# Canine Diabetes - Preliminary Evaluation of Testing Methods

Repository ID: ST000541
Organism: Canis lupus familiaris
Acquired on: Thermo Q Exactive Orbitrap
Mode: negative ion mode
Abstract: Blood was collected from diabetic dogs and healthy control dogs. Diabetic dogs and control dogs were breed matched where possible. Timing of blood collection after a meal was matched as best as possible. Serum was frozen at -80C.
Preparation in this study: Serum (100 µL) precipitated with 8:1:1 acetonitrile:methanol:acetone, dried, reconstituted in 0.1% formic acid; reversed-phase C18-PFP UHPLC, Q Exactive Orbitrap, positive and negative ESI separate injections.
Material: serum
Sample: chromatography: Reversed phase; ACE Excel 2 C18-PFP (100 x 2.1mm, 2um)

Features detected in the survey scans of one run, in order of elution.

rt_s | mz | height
648 | 628.2469 | 1.1e5
648 | 556.2481 | 9.1e4
648 | 336.6570 | 9.6e4
650 | 129.9758 | 1.7e5
650 | 169.0869 | 8.7e4
650 | 265.0174 | 8.0e4
652 | 434.1016 | 7.7e4
652 | 366.1142 | 6.0e5
652 | 428.0847 | 1.5e5
652 | 361.1013 | 1.0e5
652 | 314.1837 | 8.8e4
652 | 300.1319 | 8.6e4
652 | 157.0640 | 2.6e5
652 | 333.1451 | 1.2e5
652 | 303.1344 | 1.0e5
652 | 98.9951 | 8.0e4
652 | 356.0861 | 7.8e4
652 | 276.1449 | 5.1e5
652 | 326.1276 | 2.2e5
652 | 376.0695 | 1.7e5
652 | 156.2691 | 1.4e5
652 | 545.2390 | 1.2e5
652 | 230.5033 | 7.5e4
652 | 360.0976 | 6.3e5
652 | 229.1444 | 2.7e5
652 | 84.0811 | 2.2e5
652 | 266.1164 | 2.0e5
652 | 551.2557 | 1.9e5
652 | 736.3983 | 1.2e5
652 | 341.6672 | 8.1e4
652 | 82.9714 | 7.8e4
653 | 299.1304 | 5.8e5
653 | 155.8614 | 1.4e5
653 | 328.1159 | 1.1e5
653 | 356.0127 | 1.0e5
653 | 315.1174 | 3.7e5
653 | 375.1842 | 1.5e5
654 | 187.1339 | 1.6e5
655 | 96.9693 | 2.5e5
655 | 119.9470 | 1.3e5
